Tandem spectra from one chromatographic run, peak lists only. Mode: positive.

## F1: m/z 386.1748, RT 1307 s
55.9364 (26%)
72.9393 (32%)
114.9478 (18%)
115.9567 (25%)
158.9739 (17%)
161.0859 (17%)
182.0058 (18%)
206.0371 (19%)
211.0470 (34%)
224.0490 (82%)
228.0465 (25%)
239.0353 (15%)
240.0812 (100%)
265.0513 (54%)
267.0671 (87%)
268.0689 (79%)
268.0776 (49%)
285.0585 (17%)
286.0871 (90%)
293.0785 (23%)
341.0895 (24%)
386.1750 (20%)

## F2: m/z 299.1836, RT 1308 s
57.0740 (13%)
72.0843 (36%)
73.0479 (15%)
156.9758 (5%)
207.0084 (18%)
209.0203 (55%)
250.9779 (30%)
250.9955 (34%)
267.0148 (73%)
281.0414 (7%)
283.0406 (43%)
283.0583 (100%)

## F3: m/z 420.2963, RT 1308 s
55.0563 (13%)
57.0782 (17%)
71.0852 (33%)
81.0733 (15%)
83.0883 (5%)
109.0637 (6%)
147.1197 (27%)
149.0242 (62%)
150.0308 (17%)
155.1088 (42%)
167.1606 (15%)
277.2053 (28%)
277.2243 (57%)
367.2432 (11%)
385.2716 (100%)

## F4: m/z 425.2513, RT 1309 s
121.0682 (16%)
195.0981 (41%)
266.0530 (12%)
335.2301 (20%)
365.2540 (69%)
369.1618 (70%)
387.1775 (100%)
407.2732 (29%)

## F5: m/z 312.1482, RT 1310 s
91.0573 (7%)
99.0433 (9%)
166.0528 (6%)
167.0801 (12%)
208.0337 (23%)
208.0948 (13%)
210.1233 (25%)
264.1249 (11%)
266.1375 (100%)

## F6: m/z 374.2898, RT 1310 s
73.0503 (18%)
74.0489 (10%)
81.0687 (7%)
87.0488 (11%)
135.0813 (18%)
151.0751 (14%)
181.0730 (59%)
181.0867 (10%)
190.0823 (11%)
199.0812 (5%)
253.9709 (67%)
267.9887 (13%)
268.0199 (6%)
268.9913 (19%)
269.9955 (100%)
275.2009 (13%)
284.0503 (13%)
293.2199 (20%)
303.2231 (30%)
358.0717 (36%)

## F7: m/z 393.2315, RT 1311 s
86.0999 (12%)
150.0267 (5%)
234.1473 (100%)
375.2197 (17%)
393.2310 (64%)

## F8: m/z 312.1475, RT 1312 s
55.0557 (16%)
56.9706 (4%)
84.9601 (8%)
95.0884 (17%)
163.0397 (11%)
178.9062 (23%)
208.0420 (37%)
208.0970 (29%)
210.1166 (23%)
236.0836 (13%)
264.1310 (28%)
266.1366 (44%)
266.1495 (100%)
312.1434 (33%)

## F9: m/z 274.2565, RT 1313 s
128.0577 (8%)
171.0244 (7%)
173.0578 (17%)
176.1403 (4%)
201.0476 (100%)
256.1011 (11%)

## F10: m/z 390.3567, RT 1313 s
207.0093 (11%)
207.0428 (17%)
237.0801 (6%)
267.0219 (13%)
267.9994 (6%)
268.9934 (100%)
357.0705 (59%)
357.0829 (15%)
372.2187 (15%)
373.1057 (46%)

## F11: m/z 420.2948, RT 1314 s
79.0571 (17%)
81.0699 (32%)
91.0599 (5%)
97.1041 (5%)
121.0998 (16%)
131.0824 (22%)
150.0241 (50%)
155.0999 (18%)
195.1274 (34%)
259.2121 (8%)
277.2122 (100%)
295.2237 (37%)
357.2629 (36%)
367.2453 (28%)

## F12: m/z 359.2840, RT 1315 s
86.1001 (17%)
111.0804 (12%)
148.1166 (5%)
225.0799 (7%)
323.2557 (24%)
342.1034 (100%)

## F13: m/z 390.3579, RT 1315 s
69.0708 (8%)
73.0450 (32%)
75.0456 (4%)
91.0545 (4%)
93.0714 (9%)
149.1317 (17%)
250.9672 (22%)
266.9945 (31%)
268.0018 (35%)
268.9859 (15%)
269.0007 (100%)
336.3309 (26%)
357.0720 (44%)

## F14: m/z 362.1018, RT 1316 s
81.0675 (5%)
109.1026 (6%)
201.0684 (15%)
227.0795 (12%)
242.8699 (8%)
256.0782 (17%)
263.0698 (9%)
282.0476 (4%)
300.0474 (5%)
344.0788 (24%)
344.0958 (100%)

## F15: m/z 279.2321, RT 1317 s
65.0409 (7%)
67.0562 (4%)
93.0347 (5%)
121.0295 (11%)
149.0229 (100%)
201.0452 (13%)

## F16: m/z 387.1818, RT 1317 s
70.9613 (8%)
181.0332 (7%)
201.0324 (10%)
215.0535 (24%)
221.0143 (21%)
227.0417 (11%)
228.0380 (11%)
239.0330 (36%)
240.0958 (11%)
253.0655 (28%)
255.0641 (9%)
258.0457 (9%)
263.0780 (17%)
267.0597 (9%)
271.0571 (12%)
281.0826 (27%)
283.1295 (9%)
333.1445 (41%)
349.1381 (18%)
351.1420 (7%)
351.1632 (100%)
369.1674 (55%)

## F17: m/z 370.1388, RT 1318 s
56.9669 (4%)
155.0542 (7%)
156.0372 (11%)
183.0562 (30%)
211.0492 (100%)
239.0430 (61%)
324.1330 (46%)
334.1900 (13%)

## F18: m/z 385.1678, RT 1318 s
72.9367 (15%)
110.9723 (17%)
143.0771 (33%)
179.0354 (16%)
185.0311 (16%)
199.0194 (45%)
237.0548 (30%)
239.0763 (49%)
242.1358 (12%)
242.1581 (37%)
249.0437 (38%)
250.0525 (25%)
266.0619 (19%)
267.0709 (100%)
277.2105 (53%)
295.2350 (27%)
307.0918 (21%)
321.2188 (21%)
349.1364 (15%)
367.1462 (53%)
367.1737 (46%)
385.1624 (23%)

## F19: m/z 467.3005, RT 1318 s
80.0459 (6%)
233.0725 (10%)
251.0958 (52%)
369.1979 (64%)
467.2976 (100%)

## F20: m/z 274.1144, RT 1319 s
51.0253 (5%)
133.0225 (5%)
173.0576 (4%)
201.0438 (100%)
274.1133 (11%)

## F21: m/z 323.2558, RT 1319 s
55.0593 (70%)
110.9730 (100%)
135.0816 (37%)

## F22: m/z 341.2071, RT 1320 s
57.0717 (9%)
65.0420 (5%)
70.0656 (62%)
86.0998 (22%)
86.1059 (6%)
114.0929 (19%)
116.0688 (100%)
152.0629 (74%)
165.0689 (69%)
166.0728 (31%)
198.1430 (34%)
198.1537 (13%)
228.0857 (54%)
229.0449 (91%)
265.0650 (19%)

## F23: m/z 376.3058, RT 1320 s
81.0699 (33%)
81.0769 (100%)
119.0924 (40%)
145.1023 (45%)

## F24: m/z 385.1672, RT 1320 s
81.0740 (8%)
133.0480 (14%)
151.0300 (11%)
186.0020 (24%)
214.1510 (13%)
227.0278 (4%)
237.0146 (5%)
242.1525 (37%)
267.0704 (100%)
321.0685 (11%)
349.1287 (39%)
367.1550 (40%)

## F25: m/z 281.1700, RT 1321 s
81.0675 (9%)
84.9605 (37%)
105.0684 (5%)
149.0167 (45%)
150.0275 (40%)
151.0292 (73%)
205.0282 (14%)
207.0316 (100%)
248.9796 (39%)
265.0119 (65%)
281.1703 (33%)

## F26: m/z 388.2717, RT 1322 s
55.0577 (7%)
73.0489 (31%)
101.0584 (7%)
129.0552 (28%)
147.0655 (8%)
159.0788 (6%)
178.9616 (6%)
207.0280 (12%)
222.9393 (7%)
248.9883 (11%)
250.9673 (41%)
258.0831 (7%)
265.0088 (5%)
265.0291 (8%)
266.9964 (93%)
268.9721 (13%)
275.2009 (19%)
281.0503 (20%)
285.0050 (8%)
355.0669 (100%)
371.0853 (6%)
371.1078 (25%)

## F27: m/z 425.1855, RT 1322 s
113.9779 (12%)
129.9715 (10%)
150.9824 (11%)
167.0577 (22%)
169.9950 (12%)
198.0302 (6%)
209.0299 (10%)
227.0358 (100%)
228.0437 (5%)
239.0385 (14%)
244.0389 (42%)
253.0475 (7%)
309.0923 (16%)
335.2075 (47%)
425.1910 (48%)

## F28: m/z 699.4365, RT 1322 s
211.0661 (5%)
229.0717 (3%)
333.1779 (10%)
351.1812 (12%)
351.2002 (2%)
369.1755 (16%)
369.1944 (43%)
369.2267 (4%)
387.2206 (4%)
699.4326 (100%)

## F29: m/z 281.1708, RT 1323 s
84.9628 (12%)
149.0199 (5%)
150.0254 (60%)
151.0261 (47%)
192.9368 (18%)
205.0141 (45%)
265.0290 (100%)
281.1743 (67%)

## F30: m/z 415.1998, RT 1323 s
110.9759 (4%)
167.0373 (6%)
181.0530 (13%)
211.0641 (41%)
239.0543 (11%)
240.0697 (15%)
251.0855 (5%)
272.0472 (5%)
333.1734 (26%)
351.1763 (15%)
351.1975 (6%)
369.1921 (100%)
387.1984 (5%)

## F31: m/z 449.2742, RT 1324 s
137.0427 (100%)
227.0408 (7%)
431.2487 (51%)
431.2743 (28%)

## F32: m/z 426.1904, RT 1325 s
101.0577 (29%)
165.0369 (14%)
209.0314 (5%)
227.0348 (43%)
228.0344 (8%)
240.0488 (6%)
256.0309 (23%)
349.1422 (100%)
367.1464 (21%)
385.1545 (28%)
385.1683 (21%)

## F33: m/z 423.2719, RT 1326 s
72.0899 (42%)
405.2521 (100%)

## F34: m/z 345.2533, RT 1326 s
72.0821 (7%)
91.0526 (4%)
95.0871 (6%)
107.0873 (7%)
109.0997 (9%)
159.0905 (57%)
216.1591 (17%)
309.2710 (7%)
327.2403 (8%)
345.2505 (100%)

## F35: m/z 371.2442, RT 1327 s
73.0481 (32%)
129.0543 (8%)
147.0633 (5%)
178.9651 (7%)
205.0152 (5%)
222.9374 (8%)
248.9897 (18%)
250.9655 (44%)
265.0206 (15%)
266.9990 (100%)
268.9759 (5%)
281.0513 (19%)
285.0080 (5%)
355.0550 (9%)
355.0710 (23%)

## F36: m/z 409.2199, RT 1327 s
178.0916 (5%)
367.8882 (14%)
391.2103 (11%)
409.2253 (100%)

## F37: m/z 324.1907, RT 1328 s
82.9892 (4%)
149.0202 (45%)
149.0340 (20%)
165.1041 (16%)
193.0896 (6%)
193.1043 (11%)
201.0525 (58%)
278.1894 (62%)
279.0944 (48%)
324.1901 (100%)

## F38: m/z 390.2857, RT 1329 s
73.0475 (8%)
75.0488 (8%)
83.0876 (9%)
123.1171 (27%)
147.1154 (6%)
148.1176 (24%)
191.0048 (20%)
252.9632 (31%)
267.0136 (8%)
268.0073 (32%)
268.9956 (100%)
279.2508 (8%)
283.0583 (25%)
291.1862 (8%)
291.2729 (25%)
309.2798 (26%)
344.1876 (27%)
357.0594 (74%)
357.0803 (28%)

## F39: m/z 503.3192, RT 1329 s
169.0782 (100%)
193.1239 (55%)
261.1598 (32%)
331.1426 (36%)
401.1867 (40%)
457.2002 (21%)

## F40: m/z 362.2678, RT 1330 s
134.0952 (7%)
161.0824 (4%)
162.0891 (7%)
163.0956 (6%)
176.1028 (3%)
232.1732 (13%)
233.1859 (3%)
344.1826 (3%)
344.2532 (36%)
344.2690 (10%)
362.2698 (100%)

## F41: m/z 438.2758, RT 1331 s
127.9953 (22%)
130.0633 (11%)
133.9743 (11%)
149.0254 (18%)
166.1266 (19%)
204.9554 (14%)
206.0752 (7%)
209.1018 (14%)
222.0195 (14%)
231.0894 (29%)
235.0083 (15%)
238.1449 (30%)
241.2161 (37%)
241.2267 (22%)
307.1491 (8%)
310.1653 (17%)
332.1914 (78%)
375.1869 (19%)
378.2590 (100%)
397.0846 (19%)
403.1992 (38%)

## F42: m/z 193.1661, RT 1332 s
56.9466 (12%)
72.9354 (18%)
80.0529 (9%)
122.0820 (6%)
134.0847 (18%)
135.0927 (69%)
136.0984 (100%)
137.0982 (24%)
193.1640 (87%)

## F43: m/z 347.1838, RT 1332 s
56.0566 (2%)
69.0721 (4%)
79.0548 (8%)
161.1236 (11%)
329.2067 (30%)
347.1786 (100%)

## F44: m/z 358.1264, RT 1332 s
91.0574 (4%)
152.0618 (23%)
214.0826 (20%)
215.0589 (20%)
243.0762 (43%)
243.0959 (100%)
244.0963 (21%)
340.1201 (76%)
341.0714 (8%)
341.0996 (97%)

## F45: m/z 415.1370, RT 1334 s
147.0452 (6%)
163.0424 (4%)
167.0328 (8%)
177.0245 (6%)
181.0456 (4%)
211.0627 (82%)
240.0719 (25%)
308.0632 (13%)
333.1664 (32%)
351.1756 (12%)
369.1862 (100%)
369.2036 (43%)
379.1776 (12%)

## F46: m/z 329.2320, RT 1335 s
55.0580 (50%)
69.0732 (4%)
79.0553 (7%)
80.9762 (32%)
81.0732 (19%)
83.0516 (17%)
83.0837 (12%)
86.1002 (10%)
93.0682 (15%)
95.0843 (8%)
95.0913 (8%)
97.1049 (5%)
98.9859 (100%)
109.1004 (8%)
125.0910 (15%)
211.1326 (15%)
275.2034 (18%)
293.1978 (9%)
293.2097 (46%)
311.1889 (14%)

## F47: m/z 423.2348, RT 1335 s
156.9784 (9%)
211.0461 (8%)
227.0359 (13%)
238.0240 (3%)
349.1421 (7%)
363.2393 (7%)
370.2540 (3%)
387.1874 (10%)
405.2166 (14%)
405.2435 (11%)
423.2371 (100%)

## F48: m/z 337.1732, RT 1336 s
134.0980 (84%)
162.0953 (100%)
173.1014 (7%)

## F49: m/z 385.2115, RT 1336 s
112.9630 (7%)
124.9671 (15%)
150.9816 (12%)
157.1022 (8%)
158.0926 (17%)
209.0193 (5%)
225.0219 (10%)
227.0361 (41%)
239.0358 (8%)
242.1544 (100%)
270.1558 (22%)
293.2165 (12%)
349.1554 (13%)

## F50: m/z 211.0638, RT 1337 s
56.9663 (9%)
67.0584 (14%)
70.0656 (100%)
71.9546 (34%)
84.9612 (8%)
98.0627 (23%)
104.9961 (18%)
138.1293 (88%)
154.0754 (21%)
194.1108 (8%)

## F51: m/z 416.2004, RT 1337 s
181.0546 (4%)
211.0600 (18%)
212.0675 (31%)
222.0511 (7%)
240.0667 (11%)
334.1647 (7%)
334.1807 (4%)
352.1803 (25%)
369.1958 (18%)
370.1970 (100%)
388.2022 (19%)

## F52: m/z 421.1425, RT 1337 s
120.9734 (5%)
128.9913 (8%)
176.9992 (6%)
179.0072 (19%)
199.0675 (10%)
209.0162 (7%)
217.0742 (25%)
227.0338 (100%)
239.0278 (7%)
256.0310 (8%)
256.0514 (15%)
339.1961 (9%)
349.1467 (98%)
361.2209 (5%)
367.1516 (57%)
375.1487 (9%)
375.2198 (18%)
385.1423 (9%)

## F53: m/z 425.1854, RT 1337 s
55.9411 (8%)
72.9378 (7%)
115.9585 (15%)
124.9656 (17%)
128.9644 (29%)
154.9780 (5%)
179.0205 (8%)
182.0011 (16%)
209.0264 (15%)
209.0713 (12%)
225.0199 (12%)
227.0379 (100%)
228.0372 (29%)
236.0947 (9%)
237.0736 (25%)
240.0457 (6%)
244.0397 (58%)
309.0665 (11%)
309.0868 (16%)
351.1598 (26%)
366.1330 (17%)
366.1579 (39%)

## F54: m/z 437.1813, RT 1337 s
150.0346 (6%)
233.0471 (44%)
262.0587 (78%)
373.1873 (28%)
391.1618 (57%)
391.1736 (100%)
437.1781 (40%)

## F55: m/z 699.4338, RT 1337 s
211.0677 (11%)
240.0751 (3%)
333.1749 (16%)
351.1801 (16%)
369.1945 (62%)
699.4355 (100%)

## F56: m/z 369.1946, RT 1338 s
123.0131 (6%)
140.0448 (4%)
151.0111 (13%)
163.0416 (13%)
165.0525 (9%)
172.0058 (7%)
179.0365 (5%)
181.0498 (22%)
197.0115 (10%)
211.0620 (100%)
225.0866 (21%)
238.9973 (11%)
239.0518 (5%)
240.0643 (8%)
243.2024 (5%)
266.1325 (21%)
272.0555 (9%)
309.1831 (9%)
333.1668 (35%)
351.1926 (42%)

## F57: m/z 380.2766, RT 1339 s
118.9932 (5%)
211.0667 (11%)
352.2340 (16%)
380.2783 (100%)

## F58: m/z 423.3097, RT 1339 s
67.0572 (5%)
227.0274 (13%)
227.0392 (35%)
280.2365 (39%)
335.2104 (21%)
335.2234 (11%)
370.2618 (100%)

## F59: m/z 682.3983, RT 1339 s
137.1379 (8%)
231.1732 (11%)
305.2342 (6%)
323.2581 (100%)
341.2656 (50%)
351.2155 (14%)
664.2476 (5%)

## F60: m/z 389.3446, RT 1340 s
73.0496 (14%)
74.0489 (12%)
129.0535 (10%)
130.0497 (9%)
147.0658 (13%)
178.9629 (7%)
223.0722 (10%)
249.9859 (33%)
250.9622 (20%)
251.9617 (29%)
251.9691 (11%)
266.9968 (14%)
267.0053 (7%)
267.9970 (100%)
270.8789 (7%)
281.0403 (9%)
282.0508 (29%)
293.2050 (28%)
318.2202 (10%)
356.0671 (100%)
356.0887 (18%)
372.0908 (13%)

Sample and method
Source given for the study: vinegar
MS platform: Agilent 5977B,  TripleTOF5600
This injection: material: commercial vinegar
Study: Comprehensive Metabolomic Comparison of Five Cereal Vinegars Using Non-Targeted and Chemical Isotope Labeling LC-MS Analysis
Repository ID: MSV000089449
